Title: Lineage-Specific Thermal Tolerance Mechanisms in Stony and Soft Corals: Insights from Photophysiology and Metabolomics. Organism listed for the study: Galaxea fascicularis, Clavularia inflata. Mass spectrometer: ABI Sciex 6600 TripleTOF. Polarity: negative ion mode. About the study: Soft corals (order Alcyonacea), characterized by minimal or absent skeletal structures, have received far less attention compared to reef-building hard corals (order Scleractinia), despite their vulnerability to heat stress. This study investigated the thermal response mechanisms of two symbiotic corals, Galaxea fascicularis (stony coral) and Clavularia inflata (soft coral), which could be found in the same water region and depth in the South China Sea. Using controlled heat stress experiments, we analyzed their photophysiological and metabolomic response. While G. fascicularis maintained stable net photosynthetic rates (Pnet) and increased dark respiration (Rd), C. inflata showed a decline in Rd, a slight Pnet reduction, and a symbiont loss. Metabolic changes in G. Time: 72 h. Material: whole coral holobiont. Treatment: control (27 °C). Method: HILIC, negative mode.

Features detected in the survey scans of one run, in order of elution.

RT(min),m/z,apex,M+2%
5.95,744.907,2.7e4,-
5.95,671.926,1.5e4,-
5.95,610.932,1.4e4,-
5.95,998.848,1.4e4,-
5.95,630.929,1.4e4,-
5.95,577.944,1.3e4,-
5.95,850.870,1.2e4,-
5.95,916.842,1.2e4,-
5.95,932.876,1.1e4,-
5.95,569.929,9.4e3,-
5.95,142.995,9.0e3,-
5.95,798.897,9.0e3,-
5.95,283.027,8.9e3,-
5.95,777.894,7.7e3,-
5.95,716.895,7.0e3,-
5.95,589.925,6.4e3,-
5.95,299.004,6.2e3,-
5.95,757.897,6.2e3,-
5.95,1027.859,5.9e3,-
5.95,536.945,5.7e3,-
5.95,245.996,5.3e3,-
5.95,1104.806,5.2e3,-
5.95,675.896,4.9e3,-
5.95,654.899,4.7e3,-
5.95,871.881,4.2e3,-
5.95,568.971,3.4e3,-
5.95,848.415,3.4e3,-
5.96,826.911,3.2e4,-
5.96,892.880,3.1e4,-
5.96,765.908,9.8e3,-
5.96,724.912,9.2e3,-
5.96,1162.845,7.5e3,-
5.96,660.450,6.9e3,-
5.96,818.893,6.8e3,-
5.96,365.029,5.3e3,-
5.96,652.432,5.0e3,-
5.96,986.865,4.6e3,-
5.96,975.387,4.4e3,-
5.96,410.001,4.1e3,-
5.96,381.007,4.0e3,-
5.96,830.875,3.9e3,-
5.97,733.936,4.2e4,-
5.97,692.936,4.1e4,-
5.97,659.949,3.3e4,-
5.97,329.985,2.6e4,-
5.97,618.946,2.5e4,-
5.97,794.933,2.5e4,-
5.97,651.933,2.2e4,-
5.97,557.950,2.0e4,-
5.97,880.897,1.3e4,-
5.97,1080.849,1.1e4,-
5.97,701.449,1.0e4,-
5.97,806.910,9.1e3,-
5.97,1014.880,8.2e3,-
5.97,599.449,8.1e3,-
5.97,900.899,8.1e3,-
5.97,534.985,8.0e3,-
5.97,1109.867,6.9e3,-
5.97,941.901,6.8e3,-
5.97,1004.903,6.1e3,-
5.97,504.971,5.5e3,-
5.97,746.418,5.1e3,-
5.97,922.403,4.9e3,-
5.97,754.431,4.8e3,-
5.97,994.883,3.7e3,-
5.97,761.967,3.4e3,-
5.97,611.429,3.1e3,-
5.97,529.035,2.4e3,-
5.98,974.883,3.1e4,-
5.98,835.933,2.5e4,-
5.98,869.922,2.3e4,-
5.98,753.931,2.2e4,-
5.98,816.438,1.9e4,-
5.98,962.908,1.9e4,-
5.98,712.931,1.9e4,-
5.98,857.938,1.6e4,-
5.98,640.454,1.2e4,-
5.98,553.988,8.4e3,-
5.98,693.440,7.2e3,-
5.98,963.406,6.8e3,-
5.98,1011.929,6.5e3,-
5.98,1023.905,5.9e3,-
5.98,619.447,5.2e3,-
5.98,1046.401,3.1e3,-
5.98,578.448,2.8e3,-
5.99,606.965,4.3e4,-
5.99,909.922,4.3e4,-
5.99,908.912,3.7e4,-
5.99,990.914,3.1e4,-
5.99,1056.888,3.1e4,-
5.99,876.933,2.9e4,-
5.99,775.438,1.8e4,-
5.99,929.919,1.4e4,-
5.99,734.435,1.3e4,-
5.99,577.949,1.1e4,-
5.99,587.470,8.6e3,-
5.99,1015.883,8.5e3,-
5.99,828.421,7.9e3,-
5.99,982.896,7.5e3,-
5.99,156.027,6.6e3,-
5.99,836.432,6.2e3,-
5.99,1068.853,4.2e3,-
6.00,751.475,3.2e4,-
6.00,1003.908,2.5e4,-
6.00,898.442,2.1e4,-
6.00,939.440,1.6e4,-
6.00,847.916,1.4e4,-
6.00,648.469,1.1e4,-
6.00,1045.409,7.8e3,-
6.00,1086.411,7.7e3,-
6.00,385.797,6.9e3,-
6.00,798.910,6.4e3,-
6.00,787.421,6.3e3,-
6.00,447.032,6.1e3,-
6.00,676.987,5.5e3,-
6.00,291.007,5.5e3,-
6.00,1139.389,5.3e3,-
6.00,1024.996,4.8e3,-
6.00,693.933,4.3e3,-
6.00,679.969,4.3e3,-
6.00,484.036,4.0e3,-
6.00,840.403,3.3e3,-
6.00,560.969,3.1e3,-
6.00,343.921,2.5e3,-
6.01,991.922,4.5e4,-
6.01,938.943,4.4e4,-
6.01,979.939,3.8e4,-
6.01,782.952,3.7e4,-
6.01,669.474,3.6e4,-
6.01,763.459,3.3e4,-
6.01,804.459,3.3e4,-
6.01,1073.927,2.9e4,-
6.01,914.980,2.9e4,-
6.01,722.457,2.6e4,-
6.01,1020.941,2.6e4,-
6.01,533.982,2.6e4,-
6.01,857.441,2.4e4,-
6.01,628.472,2.3e4,-
6.01,833.475,2.0e4,-
6.01,1044.900,1.9e4,-
6.01,1126.907,1.7e4,-
6.01,1085.907,1.7e4,-
6.01,927.462,1.7e4,-
6.01,980.445,1.6e4,-
6.01,739.497,1.5e4,-
6.01,804.950,1.4e4,-
6.01,869.420,1.4e4,-
6.01,545.966,1.4e4,-
6.01,1154.924,1.3e4,-
6.01,635.993,1.3e4,-
6.01,1167.906,1.3e4,-
6.01,910.424,1.2e4,-
6.01,1009.473,1.2e4,-
6.01,1062.448,1.2e4,-
6.01,1097.887,1.2e4,-
6.01,1074.917,1.1e4,-
6.01,304.056,1.1e4,-
6.01,783.453,1.0e4,-
6.01,905.978,9.8e3,-
6.01,742.451,9.5e3,-
6.01,730.472,9.1e3,-
6.01,862.499,8.9e3,-
6.01,864.953,8.2e3,-
6.01,795.447,6.5e3,-
6.01,1004.409,6.5e3,-
6.01,780.496,5.9e3,-
6.01,373.009,4.7e3,-
6.01,631.015,4.7e3,-
6.01,930.413,4.6e3,-
6.01,566.469,4.2e3,-
6.01,713.435,4.0e3,-
6.01,455.013,3.8e3,-
6.01,182.012,3.8e3,-
6.01,402.035,3.6e3,-
6.01,724.982,3.0e3,-
6.02,729.969,4.3e4,-
6.02,1196.930,4.3e4,19
6.02,710.475,3.3e4,-
6.02,873.980,2.9e4,-
6.02,1125.048,2.8e4,-
6.02,845.460,2.6e4,-
6.02,1138.888,2.6e4,-
6.02,792.485,2.4e4,-
6.02,565.964,2.4e4,-
6.02,770.971,2.3e4,-
6.02,1061.947,2.2e4,-
6.02,681.453,2.2e4,-
6.02,917.937,2.2e4,-
6.02,816.444,2.1e4,-
6.02,1130.958,1.9e4,-
6.02,955.982,1.8e4,-
6.02,886.459,1.7e4,-
6.02,1102.945,1.7e4,-
6.02,1155.924,1.5e4,-
6.02,951.424,1.5e4,-
6.02,921.898,1.4e4,-
6.02,1143.944,1.3e4,-
6.02,915.485,1.2e4,-
6.02,1021.446,1.2e4,-
6.02,1033.427,1.2e4,-
